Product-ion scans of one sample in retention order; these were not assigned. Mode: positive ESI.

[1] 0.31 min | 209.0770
70.013 | 11 / 80.996 | 13 / 82.004 | 16 / 83.011 | 9 / 83.996 | 5 / 84.032 | 7 / 86.049 | 10 / 92.999 | 18 /
95.014 | 19 / 110.029 | 100 / 120.998 | 5 / 125.032 | 39 / 132.063 | 4 / 135.054 | 4 / 136.049 | 27 / 139.011 | 4 /
148.078 | 9 / 156.042 | 4 / 162.069 | 5 / 166.026 | 5 / 181.078 | 15 / 193.105 | 13 / 195.049 | 9 / 209.076 | 10

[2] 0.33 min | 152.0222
79.975 | 5 / 106.992 | 7 / 109.009 | 5 / 109.992 | 47 / 128.006 | 14 / 134.008 | 7 / 134.992 | 100 / 135.996 | 6 /
152.022 | 38

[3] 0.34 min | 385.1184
87.974 | 17 / 133.989 | 60 / 136.025 | 100 / 137.027 | 8 / 235.096 | 11

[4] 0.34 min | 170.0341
118.995 | 16 / 134.021 | 12 / 136.025 | 100 / 137.007 | 5

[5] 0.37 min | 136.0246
91.978 | 17 / 93.994 | 5 / 109.008 | 6 / 118.995 | 100 / 119.997 | 6 / 136.025 | 55

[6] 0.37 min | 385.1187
87.974 | 17 / 133.989 | 58 / 136.024 | 100 / 137.027 | 6

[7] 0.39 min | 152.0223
70.014 | 5 / 81.991 | 4 / 106.992 | 6 / 109.993 | 42 / 128.007 | 14 / 134.008 | 8 / 134.992 | 100 / 135.996 | 4 /
150.042 | 10 / 152.022 | 27

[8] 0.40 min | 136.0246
91.978 | 19 / 93.994 | 7 / 109.008 | 8 / 118.995 | 100 / 119.997 | 6 / 136.024 | 53

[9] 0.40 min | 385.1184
87.974 | 19 / 133.989 | 63 / 136.025 | 100 / 137.028 | 7

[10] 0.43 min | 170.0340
70.013 | 15 / 80.997 | 5 / 87.975 | 6 / 95.003 | 5 / 109.017 | 5 / 109.995 | 6 / 118.993 | 12 / 123.040 | 14 /
124.036 | 8 / 131.946 | 5 / 134.022 | 11 / 135.025 | 6 / 136.025 | 100 / 137.025 | 8 / 151.028 | 4 / 152.035 | 7 /
153.070 | 7 / 162.058 | 5

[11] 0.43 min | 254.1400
98.015 | 10 / 125.032 | 21 / 136.025 | 17 / 167.086 | 31 / 194.101 | 5 / 195.085 | 100 / 196.088 | 11 / 254.140 | 11

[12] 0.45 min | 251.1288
86.049 | 5 / 98.015 | 4 / 110.029 | 49 / 118.995 | 4 / 125.032 | 10 / 136.025 | 100 / 137.027 | 7 / 166.029 | 5 /
167.086 | 13 / 178.104 | 17 / 195.085 | 48 / 223.132 | 4 / 251.129 | 12

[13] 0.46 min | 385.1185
87.975 | 21 / 133.989 | 55 / 134.991 | 5 / 136.025 | 100 / 137.026 | 6

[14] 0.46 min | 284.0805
134.993 | 11 / 150.043 | 12 / 152.022 | 100 / 153.009 | 8 / 153.022 | 7

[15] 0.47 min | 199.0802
70.013 | 42 / 70.906 | 12 / 71.901 | 8 / 72.886 | 14 / 83.997 | 5 / 90.901 | 22 / 97.032 | 6 / 98.015 | 5 /
98.931 | 100 / 100.897 | 5 / 108.916 | 8 / 111.942 | 6 / 116.945 | 49 / 121.035 | 5 / 123.015 | 5 / 125.032 | 16 /
132.921 | 55 / 134.959 | 39 / 135.052 | 7 / 136.023 | 7 / 142.918 | 19 / 150.934 | 66 / 152.973 | 14 / 153.068 | 61 /
155.941 | 7 / 168.947 | 11 / 181.068 | 8 / 199.082 | 8

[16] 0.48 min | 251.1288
110.029 | 49 / 118.994 | 5 / 125.032 | 4 / 136.024 | 100 / 137.027 | 6 / 166.029 | 4 / 167.086 | 6 / 178.104 | 14 /
195.085 | 21 / 251.129 | 11

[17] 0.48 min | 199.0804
70.013 | 22 / 70.906 | 6 / 71.902 | 5 / 72.886 | 14 / 90.901 | 15 / 98.931 | 100 / 107.017 | 5 / 108.026 | 8 /
109.034 | 8 / 111.941 | 8 / 116.944 | 50 / 121.037 | 11 / 125.033 | 8 / 132.920 | 48 / 133.038 | 11 / 134.959 | 31 /
135.054 | 14 / 142.916 | 12 / 150.934 | 53 / 152.974 | 15 / 153.067 | 40 / 154.040 | 5 / 155.939 | 5 / 163.053 | 11 /
168.948 | 8 / 181.065 | 7 / 199.080 | 4

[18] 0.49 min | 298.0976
134.993 | 12 / 149.011 | 10 / 152.022 | 100 / 153.007 | 9 / 153.022 | 6 / 166.040 | 76 / 167.024 | 8 / 167.045 | 5

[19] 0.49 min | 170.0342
70.013 | 100 / 71.016 | 9 / 71.994 | 15 / 83.014 | 7 / 84.032 | 8 / 94.018 | 5 / 95.016 | 5 / 96.036 | 27 /
98.015 | 24 / 99.008 | 7 / 109.994 | 6 / 113.065 | 6 / 123.038 | 7 / 124.035 | 9 / 125.030 | 7 / 125.069 | 5 /
126.015 | 5 / 134.022 | 6 / 135.970 | 6 / 136.024 | 32 / 141.066 | 36 / 152.037 | 10 / 154.042 | 6

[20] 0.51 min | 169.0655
70.013 | 100 / 71.016 | 7 / 71.994 | 17 / 96.035 | 24 / 97.034 | 6 / 98.015 | 62 / 121.041 | 5 / 123.046 | 4 /
124.035 | 8 / 126.051 | 8 / 133.037 | 5 / 136.024 | 8 / 141.066 | 15 / 152.037 | 6 / 154.040 | 6 / 167.048 | 4 /
169.065 | 85

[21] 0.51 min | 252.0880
110.029 | 25 / 118.994 | 4 / 125.032 | 7 / 136.024 | 100 / 137.027 | 5 / 167.085 | 8 / 178.103 | 5 / 195.084 | 30

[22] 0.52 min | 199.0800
70.013 | 10 / 71.899 | 6 / 72.886 | 14 / 90.901 | 19 / 98.930 | 100 / 107.017 | 5 / 108.025 | 9 / 109.034 | 12 /
116.945 | 59 / 121.036 | 21 / 125.031 | 11 / 132.921 | 47 / 133.038 | 19 / 134.959 | 38 / 135.054 | 35 / 137.035 | 7 /
142.915 | 9 / 145.042 | 6 / 150.934 | 74 / 152.937 | 6 / 152.972 | 20 / 153.068 | 18 / 154.038 | 5 / 155.941 | 9 /
163.055 | 15 / 168.948 | 10 / 173.955 | 9 / 181.069 | 5

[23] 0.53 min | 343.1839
70.013 | 13 / 86.049 | 7 / 98.930 | 8 / 104.990 | 6 / 116.945 | 7 / 129.064 | 9 / 133.023 | 5 / 136.024 | 100 /
163.044 | 7 / 185.063 | 7 / 194.972 | 5 / 200.989 | 4 / 213.060 | 13 / 219.005 | 8 / 230.090 | 45 / 268.086 | 7 /
301.032 | 7 / 303.070 | 4

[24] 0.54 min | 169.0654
70.013 | 100 / 71.018 | 4 / 71.993 | 19 / 96.035 | 24 / 98.015 | 23 / 141.067 | 12 / 154.040 | 5 / 169.065 | 40

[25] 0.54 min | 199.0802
70.015 | 8 / 70.906 | 11 / 71.900 | 5 / 72.885 | 10 / 90.901 | 14 / 98.931 | 100 / 108.025 | 10 / 109.033 | 18 /
111.942 | 8 / 116.945 | 62 / 121.036 | 25 / 125.031 | 11 / 132.921 | 58 / 133.039 | 13 / 134.045 | 6 / 134.959 | 35 /
135.055 | 25 / 137.035 | 7 / 142.918 | 15 / 145.041 | 8 / 150.934 | 60 / 151.938 | 7 / 152.973 | 16 / 153.067 | 16 /
155.941 | 6 / 163.053 | 17 / 168.949 | 13 / 181.068 | 7

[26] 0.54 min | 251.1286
110.029 | 45 / 125.032 | 7 / 136.025 | 100 / 137.026 | 6 / 167.086 | 9 / 178.104 | 12 / 195.085 | 38 / 251.126 | 9

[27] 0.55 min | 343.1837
70.014 | 10 / 84.034 | 8 / 86.048 | 11 / 98.014 | 5 / 98.931 | 14 / 104.992 | 7 / 116.945 | 9 / 129.064 | 18 /
133.023 | 12 / 134.958 | 8 / 136.024 | 100 / 152.973 | 4 / 163.044 | 5 / 176.960 | 4 / 183.121 | 8 / 185.065 | 13 /
200.991 | 7 / 209.103 | 4 / 213.060 | 25 / 219.004 | 12 / 230.089 | 69 / 259.014 | 6 / 276.983 | 5 / 283.038 | 4 /
301.032 | 19 / 303.066 | 6

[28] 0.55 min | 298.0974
70.013 | 6 / 98.931 | 5 / 110.027 | 4 / 134.992 | 12 / 149.011 | 8 / 152.022 | 100 / 153.007 | 7 / 153.026 | 5 /
166.040 | 97 / 167.025 | 11 / 194.971 | 4

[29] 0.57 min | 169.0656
67.884 | 6 / 70.013 | 100 / 71.993 | 18 / 96.034 | 19 / 98.016 | 31 / 99.017 | 4 / 124.037 | 13 / 137.006 | 4 /
139.049 | 9 / 141.068 | 12 / 154.041 | 4 / 167.054 | 4 / 169.065 | 54

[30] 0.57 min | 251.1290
98.015 | 5 / 110.029 | 40 / 125.031 | 7 / 136.025 | 100 / 137.027 | 7 / 167.086 | 4 / 178.105 | 9 / 195.085 | 30 /
251.128 | 14

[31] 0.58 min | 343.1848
70.013 | 34 / 84.033 | 11 / 86.048 | 18 / 98.931 | 15 / 104.990 | 15 / 110.029 | 6 / 116.028 | 6 / 116.946 | 7 /
129.065 | 27 / 133.022 | 12 / 136.025 | 53 / 141.064 | 8 / 163.042 | 7 / 183.118 | 12 / 185.062 | 15 / 194.969 | 4 /
200.991 | 11 / 211.084 | 5 / 213.063 | 27 / 219.004 | 15 / 226.129 | 6 / 230.091 | 100 / 231.095 | 8 / 241.003 | 6 /
276.985 | 5 / 283.043 | 7 / 301.032 | 13 / 303.069 | 6

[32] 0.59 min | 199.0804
70.906 | 7 / 71.900 | 10 / 72.887 | 11 / 88.921 | 6 / 90.901 | 14 / 98.931 | 100 / 100.900 | 5 / 108.914 | 8 /
109.034 | 5 / 111.943 | 8 / 116.945 | 76 / 132.921 | 66 / 133.038 | 4 / 133.923 | 5 / 134.959 | 51 / 135.054 | 15 /
142.917 | 9 / 148.925 | 8 / 150.934 | 85 / 151.936 | 9 / 152.974 | 25 / 153.067 | 5 / 154.038 | 6 / 155.941 | 9 /
158.939 | 5 / 163.053 | 8 / 168.949 | 12 / 173.954 | 11

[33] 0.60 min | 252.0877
110.029 | 28 / 118.995 | 5 / 125.032 | 9 / 136.024 | 100 / 137.028 | 4 / 167.085 | 16 / 178.103 | 6 / 195.084 | 46

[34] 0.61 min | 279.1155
70.013 | 4 / 86.012 | 10 / 91.009 | 4 / 98.931 | 57 / 103.011 | 8 / 116.945 | 26 / 120.040 | 100 / 121.043 | 7 /
132.028 | 33 / 134.959 | 20 / 136.038 | 18 / 146.026 | 5 / 148.988 | 4 / 150.041 | 7 / 151.051 | 4 / 152.975 | 9 /
158.963 | 6 / 176.976 | 7 / 194.989 | 9

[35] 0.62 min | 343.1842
70.013 | 29 / 84.033 | 21 / 86.049 | 16 / 98.931 | 19 / 104.990 | 7 / 113.065 | 6 / 116.029 | 7 / 116.945 | 11 /
129.064 | 39 / 133.025 | 16 / 134.962 | 7 / 136.025 | 14 / 141.065 | 6 / 156.044 | 10 / 163.045 | 21 / 183.118 | 12 /
185.061 | 24 / 200.147 | 8 / 200.988 | 6 / 211.081 | 8 / 211.119 | 7 / 213.062 | 28 / 219.003 | 13 / 230.091 | 100 /
231.094 | 12 / 283.042 | 13 / 301.029 | 15 / 301.059 | 6

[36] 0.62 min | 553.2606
70.013 | 8 / 86.013 | 6 / 127.046 | 79 / 128.051 | 8 / 132.029 | 9 / 136.024 | 7 / 155.047 | 62 / 156.051 | 13 /
167.050 | 8 / 171.045 | 24 / 172.049 | 8 / 191.049 | 6 / 228.076 | 6 / 229.094 | 100 / 230.099 | 9 / 250.101 | 15 /
268.112 | 21 / 286.122 | 50 / 305.096 | 7 / 325.134 | 18 / 337.094 | 8 / 399.175 | 16 / 400.179 | 11 / 422.199 | 24 /
456.199 | 8 / 496.234 | 19 / 497.244 | 10 / 553.262 | 50

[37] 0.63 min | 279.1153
86.011 | 15 / 91.007 | 7 / 98.931 | 39 / 103.011 | 11 / 116.030 | 7 / 116.945 | 29 / 119.008 | 13 / 120.040 | 100 /
121.043 | 9 / 132.028 | 32 / 134.959 | 13 / 136.038 | 40 / 137.041 | 5 / 150.043 | 9 / 152.975 | 6 / 176.977 | 7 /
194.992 | 5

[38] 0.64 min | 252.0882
110.030 | 37 / 122.032 | 5 / 125.032 | 11 / 136.024 | 100 / 137.026 | 11 / 150.935 | 6 / 154.041 | 6 / 167.086 | 24 /
178.105 | 10 / 195.084 | 59 / 203.911 | 5 / 223.130 | 7

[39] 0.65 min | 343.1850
70.013 | 26 / 84.032 | 6 / 86.048 | 11 / 98.928 | 8 / 104.990 | 29 / 110.027 | 10 / 112.994 | 6 / 116.031 | 13 /
116.943 | 9 / 129.063 | 39 / 131.065 | 7 / 133.021 | 18 / 136.025 | 9 / 141.066 | 8 / 156.043 | 16 / 163.044 | 16 /
169.064 | 7 / 183.118 | 9 / 185.062 | 18 / 210.137 | 6 / 213.061 | 32 / 220.060 | 6 / 228.151 | 13 / 230.089 | 100 /
231.089 | 8 / 259.014 | 8 / 283.041 | 7 / 285.050 | 6

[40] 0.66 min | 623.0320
289.925 | 5 / 331.940 | 11 / 351.946 | 7 / 353.943 | 4 / 393.960 | 18 / 413.967 | 12 / 415.963 | 13 / 455.981 | 18 /
457.977 | 5 / 475.988 | 20 / 477.983 | 37 / 540.003 | 91 / 541.005 | 10 / 558.014 | 34 / 559.016 | 4 / 623.032 | 100

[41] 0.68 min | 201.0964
86.049 | 9 / 98.931 | 100 / 99.935 | 5 / 116.944 | 63 / 134.959 | 36 / 152.973 | 19 / 176.951 | 5

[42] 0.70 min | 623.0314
289.925 | 5 / 331.939 | 8 / 351.946 | 7 / 353.943 | 4 / 393.960 | 17 / 413.967 | 12 / 415.964 | 12 / 455.981 | 15 /
457.976 | 6 / 475.988 | 18 / 477.983 | 31 / 478.984 | 4 / 540.002 | 83 / 541.006 | 9 / 558.013 | 30 / 623.032 | 100

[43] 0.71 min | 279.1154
98.930 | 15 / 116.945 | 9 / 120.040 | 28 / 132.028 | 8 / 134.958 | 6 / 136.024 | 100 / 152.971 | 4

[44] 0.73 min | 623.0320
289.925 | 5 / 331.939 | 8 / 351.946 | 6 / 353.943 | 4 / 393.959 | 16 / 413.970 | 10 / 415.963 | 11 / 455.979 | 15 /
457.974 | 6 / 475.988 | 19 / 477.984 | 34 / 540.002 | 84 / 541.004 | 10 / 558.015 | 30 / 623.032 | 100

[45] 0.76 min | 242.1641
84.033 | 37 / 84.992 | 21 / 86.049 | 34 / 96.035 | 9 / 98.016 | 7 / 98.930 | 40 / 112.034 | 29 / 112.992 | 17 /
113.065 | 60 / 114.000 | 8 / 116.946 | 25 / 129.065 | 6 / 134.959 | 9 / 141.066 | 100 / 142.067 | 4 / 152.109 | 51 /
152.974 | 7 / 153.112 | 8 / 169.069 | 7 / 170.074 | 22 / 180.107 | 8 / 197.137 | 45 / 200.989 | 5 / 225.135 | 95 /
226.138 | 9 / 242.164 | 12

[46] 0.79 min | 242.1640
70.013 | 5 / 84.032 | 39 / 84.992 | 14 / 86.048 | 18 / 96.035 | 7 / 98.014 | 5 / 98.931 | 33 / 112.033 | 24 /
112.992 | 18 / 113.066 | 72 / 114.001 | 10 / 116.945 | 14 / 129.064 | 6 / 134.960 | 9 / 141.065 | 100 / 142.071 | 8 /
152.108 | 47 / 153.112 | 4 / 169.063 | 5 / 170.074 | 22 / 180.106 | 6 / 197.137 | 41 / 198.142 | 7 / 200.957 | 5 /
225.136 | 89 / 226.138 | 12 / 242.166 | 9

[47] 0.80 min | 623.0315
289.924 | 5 / 331.939 | 8 / 351.949 | 5 / 393.960 | 17 / 413.969 | 9 / 415.962 | 11 / 455.980 | 13 / 457.976 | 4 /
475.986 | 17 / 477.984 | 32 / 540.003 | 84 / 541.003 | 7 / 558.013 | 27 / 623.032 | 100

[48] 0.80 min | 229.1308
69.017 | 8 / 70.013 | 35 / 84.991 | 10 / 86.049 | 58 / 90.902 | 4 / 98.017 | 4 / 98.933 | 5 / 112.993 | 6 /
113.067 | 28 / 116.029 | 100 / 116.947 | 6 / 117.034 | 7 / 125.031 | 4 / 141.066 | 28 / 142.068 | 5 / 169.068 | 6 /
181.068 | 13

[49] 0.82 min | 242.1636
84.032 | 34 / 84.992 | 16 / 86.049 | 31 / 96.036 | 6 / 98.001 | 5 / 98.014 | 6 / 98.931 | 45 / 112.034 | 28 /
112.995 | 18 / 113.065 | 70 / 114.001 | 10 / 116.945 | 24 / 134.958 | 20 / 141.066 | 100 / 152.109 | 35 / 152.972 | 12 /
167.085 | 7 / 169.066 | 6 / 170.072 | 12 / 171.078 | 5 / 180.108 | 6 / 182.976 | 5 / 185.962 | 7 / 197.137 | 60 /
200.954 | 9 / 225.137 | 94 / 226.138 | 9 / 242.167 | 15

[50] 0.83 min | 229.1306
69.018 | 5 / 70.013 | 35 / 84.990 | 7 / 86.049 | 78 / 98.929 | 6 / 113.064 | 7 / 116.030 | 100 / 141.066 | 13 /
142.069 | 4 / 181.069 | 5

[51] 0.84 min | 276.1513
84.033 | 27 / 91.008 | 84 / 98.930 | 69 / 112.034 | 23 / 112.994 | 23 / 116.945 | 56 / 120.040 | 100 / 121.043 | 10 /
130.026 | 21 / 132.921 | 25 / 134.959 | 34 / 136.040 | 15 / 142.919 | 10 / 147.056 | 22 / 150.934 | 41 / 152.971 | 16 /
158.027 | 11 / 175.055 | 90 / 176.059 | 14 / 186.098 | 49 / 191.945 | 10 / 194.991 | 12 / 214.098 | 13 / 231.125 | 43 /
232.130 | 10 / 259.123 | 96 / 260.125 | 11 / 276.154 | 12

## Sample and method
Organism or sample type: Xenorhabdus hominickii
MS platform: impact HD
Study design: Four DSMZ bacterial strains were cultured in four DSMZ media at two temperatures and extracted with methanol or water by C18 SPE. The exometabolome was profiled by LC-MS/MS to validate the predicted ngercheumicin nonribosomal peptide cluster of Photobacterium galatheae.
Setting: growth temperature 30 C
Extract: methanol
Medium: DSMZ medium 830
Strain: DSM 17903
Study: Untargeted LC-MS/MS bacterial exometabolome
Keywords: Natural products
